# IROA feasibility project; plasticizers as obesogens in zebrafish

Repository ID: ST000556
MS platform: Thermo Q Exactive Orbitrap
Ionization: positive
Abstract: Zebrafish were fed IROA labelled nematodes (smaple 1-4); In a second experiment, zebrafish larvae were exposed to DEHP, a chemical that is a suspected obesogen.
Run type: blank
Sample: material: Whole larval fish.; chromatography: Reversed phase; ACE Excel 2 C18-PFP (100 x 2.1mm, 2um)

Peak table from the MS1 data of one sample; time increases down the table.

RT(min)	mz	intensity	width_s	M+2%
0.67	338.829	1.1e5	2	-
0.67	607.677	1.1e5	1	-
0.67	699.628	1.1e5	1	-
0.67	824.557	1.1e5	1	-
0.67	996.427	1.0e5	1	-
0.67	692.619	3.6e5	2	-
0.67	810.532	3.2e5	1	-
0.67	396.789	3.2e5	2	-
0.67	812.530	3.1e5	1	-
0.67	754.569	3.0e5	1	-
0.67	638.649	2.7e5	1	-
0.67	750.578	2.4e5	1	-
0.67	808.533	2.2e5	1	-
0.67	870.488	1.9e5	1	-
0.67	822.551	1.6e5	1	-
0.67	622.633	1.6e5	1	-
0.67	928.441	1.2e5	1	-
0.67	936.477	1.2e5	1	-
0.67	723.589	1.2e5	1	-
0.67	938.479	1.2e5	1	-
0.67	872.489	1.1e5	1	-
0.67	994.428	8.9e4	1	-
0.67	631.636	8.2e4	1	-
0.67	758.594	8.2e4	1	-
0.67	998.426	7.5e4	1	-
0.67	940.468	7.1e4	1	-
0.67	456.744	7.1e4	1	-
0.67	805.511	6.3e4	1	-
0.67	924.440	6.3e4	1	-
0.68	270.844	3.1e5	2	-
0.68	630.618	1.7e5	1	-
0.68	814.520	1.5e5	1	-
0.68	689.603	1.5e5	1	-
0.68	514.704	1.1e5	1	-
0.68	926.449	1.0e5	1	-
0.68	866.485	9.9e4	1	-
0.68	984.409	9.3e4	1	-
0.68	930.442	9.1e4	1	-
0.68	413.264	8.7e4	4	-
0.68	717.580	8.2e4	1	-
0.68	988.403	7.6e4	1	-
0.68	751.568	7.3e4	1	-
0.68	665.630	7.1e4	1	-
0.68	934.465	6.8e4	1	-
0.68	742.546	3.4e5	1	96
0.68	804.494	2.3e5	1	-
0.68	446.715	1.8e5	2	-
0.68	688.578	1.6e5	1	-
0.68	572.658	1.4e5	1	-
0.68	388.757	1.4e5	1	-
0.68	714.563	1.3e5	1	-
0.68	918.417	1.1e5	1	-
0.68	806.492	9.4e4	1	-
0.68	777.530	7.1e4	1	-
0.68	740.546	2.7e5	1	-
0.68	798.507	2.4e5	1	-
0.68	562.635	2.3e5	1	-
0.68	504.675	2.0e5	1	-
0.68	860.454	1.6e5	1	-
0.68	121.974	1.6e5	2	-
0.68	976.375	1.5e5	1	-
0.68	858.460	1.4e5	1	-
0.68	916.416	1.2e5	1	-
0.68	978.373	1.1e5	1	-
0.68	713.561	1.1e5	1	-
0.68	862.456	1.1e5	1	-
0.68	670.562	9.0e4	1	-
0.68	887.427	7.0e4	1	-
0.69	794.470	3.4e5	1	-
0.69	554.645	3.3e5	1	-
0.69	672.560	3.2e5	1	-
0.69	620.588	2.9e5	1	-
0.69	730.520	2.5e5	1	-
0.69	736.508	2.3e5	1	-
0.69	678.549	2.3e5	1	-
0.69	788.473	2.1e5	1	-
0.69	796.463	1.8e5	1	-
0.69	612.604	1.6e5	2	-
0.69	910.382	1.1e5	1	-
0.69	920.417	1.1e5	1	-
0.69	970.339	1.1e5	1	-
0.69	964.344	8.5e4	1	-
0.69	709.544	7.9e4	1	-
0.69	564.629	7.1e4	1	-
0.69	323.813	6.2e4	1	-
0.69	641.562	2.2e5	1	-
0.69	613.579	1.9e5	1	-
0.69	738.499	9.3e4	1	-
0.69	898.362	3.5e5	1	87
0.69	720.489	3.4e5	1	-
0.69	956.317	3.2e5	1	107
0.69	612.557	3.0e5	1	-
0.69	788.429	2.9e5	1	-
0.69	320.770	2.8e5	2	-
0.69	812.421	2.7e5	1	-
0.69	960.312	2.7e5	1	-
0.69	670.519	2.6e5	1	-
0.69	811.422	2.5e5	1	-
0.69	554.601	2.5e5	1	-
0.69	896.361	2.3e5	1	-
